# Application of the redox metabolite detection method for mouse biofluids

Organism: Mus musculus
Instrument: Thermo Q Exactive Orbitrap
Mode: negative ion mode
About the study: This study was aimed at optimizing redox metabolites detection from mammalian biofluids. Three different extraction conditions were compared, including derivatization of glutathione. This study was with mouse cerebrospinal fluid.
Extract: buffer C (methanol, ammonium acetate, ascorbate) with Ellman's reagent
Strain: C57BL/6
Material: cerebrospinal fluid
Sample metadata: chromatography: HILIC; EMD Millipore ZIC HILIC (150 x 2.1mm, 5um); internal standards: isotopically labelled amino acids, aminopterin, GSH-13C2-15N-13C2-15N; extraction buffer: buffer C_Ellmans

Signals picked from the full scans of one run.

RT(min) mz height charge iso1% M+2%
6.11 216.016 1.5e5 - - -
6.11 185.155 6.9e4 - - -
6.13 608.978 1.8e5 1 28 -
6.13 369.010 1.5e5 - - -
6.13 146.025 5.7e4 - - -
6.16 145.015 9.4e5 1 8 -
6.16 128.036 4.9e5 - - -
6.16 88.004 1.7e5 - - -
6.16 197.997 1.3e5 - - -
6.16 207.052 1.1e5 - - -
6.16 584.981 9.7e4 - - -
6.16 418.046 8.3e4 - - -
6.16 217.018 8.1e4 - - -
6.16 381.034 7.8e4 - - -
6.16 175.015 7.4e4 - - -
6.16 213.187 6.1e4 - - -
6.18 381.986 6.2e4 - - -
6.18 260.995 1.0e6 1 14 -
6.18 409.046 6.7e5 1 12 -
6.18 275.016 6.3e5 1 19 -
6.18 362.997 6.2e5 - - -
6.18 394.927 5.2e5 - - -
6.18 395.003 3.3e5 - - -
6.18 257.998 2.7e5 - - -
6.18 594.984 2.4e5 - - -
6.18 395.018 2.3e5 - - -
6.18 101.061 1.9e5 - - -
6.18 193.009 1.7e5 - - -
6.18 277.998 1.5e5 - - -
6.18 115.041 1.5e5 - - -
6.18 410.963 1.5e5 - - -
6.18 321.988 1.5e5 - - -
6.18 330.050 1.2e5 - - -
6.18 365.978 1.2e5 - - -
6.18 257.962 9.4e4 - - -
6.18 100.013 8.9e4 - - -
6.18 338.961 8.4e4 - - -
6.18 379.010 8.2e4 - - -
6.18 531.948 7.6e4 - - -
6.18 423.000 7.4e4 - - -
6.18 366.043 7.2e4 - - -
6.18 257.967 7.1e4 - - -
6.18 275.974 5.5e4 - - -
6.20 458.914 1.5e5 - - -
6.20 292.967 1.1e5 - - -
6.21 130.023 6.6e5 - - -
6.21 87.009 5.9e5 - - -
6.21 395.011 3.7e5 1 15 -
6.21 392.039 3.6e5 - - -
6.21 364.055 2.3e5 - - -
6.21 390.052 1.7e5 - - -
6.21 321.049 1.4e5 - - -
6.21 222.984 1.1e5 - - -
6.21 172.027 1.1e5 - - -
6.21 277.946 7.3e4 - - -
6.21 425.008 7.2e4 - - -
6.21 251.020 6.0e4 - - -
6.21 383.971 5.6e4 - - -
6.23 395.035 1.4e5 - - -
6.23 177.041 3.4e5 - - -
6.23 226.998 3.4e5 - - -
6.23 174.014 3.1e5 - - -
6.23 163.026 2.7e5 - - -
6.23 118.015 1.4e5 - - -
6.23 189.005 1.3e5 - - -
6.23 355.056 9.9e4 - - -
6.23 387.021 8.1e4 - - -
6.25 392.051 6.5e4 - - -
6.26 365.015 5.0e5 1 8 -
6.26 364.972 3.4e5 - - -
6.26 505.007 3.0e5 1 27 -
6.26 105.020 1.8e5 - - -
6.26 782.957 1.6e5 - - -
6.26 394.921 1.2e5 - - -
6.26 565.010 1.1e5 - - -
6.26 100.005 1.0e5 - - -
6.26 157.088 1.0e5 - - -
6.26 557.024 8.9e4 - - -
6.26 503.199 8.4e4 - - -
6.26 364.952 8.3e4 - - -
6.26 804.938 7.2e4 - - -
6.26 274.017 6.9e4 - - -
6.26 233.027 6.3e4 - - -
6.26 201.028 6.3e4 - - -
6.26 368.986 5.8e4 - - -
6.28 386.977 3.7e5 1 10 -
6.28 579.006 1.6e5 - - -
6.28 366.981 9.5e4 - - -
6.28 365.028 8.1e4 - - -
6.28 730.998 1.5e5 - - -
6.28 242.984 8.5e4 - - -
6.28 351.962 7.3e4 - - -
6.28 124.995 6.4e4 - - -
6.28 342.986 6.4e4 - - -
6.28 117.005 5.5e4 - - -
6.31 135.972 1.1e6 - - -
6.31 291.010 1.1e6 1 20 -
6.31 394.947 9.3e5 - - -
6.31 165.998 9.2e5 - - -
6.31 241.022 8.4e5 1 17 8
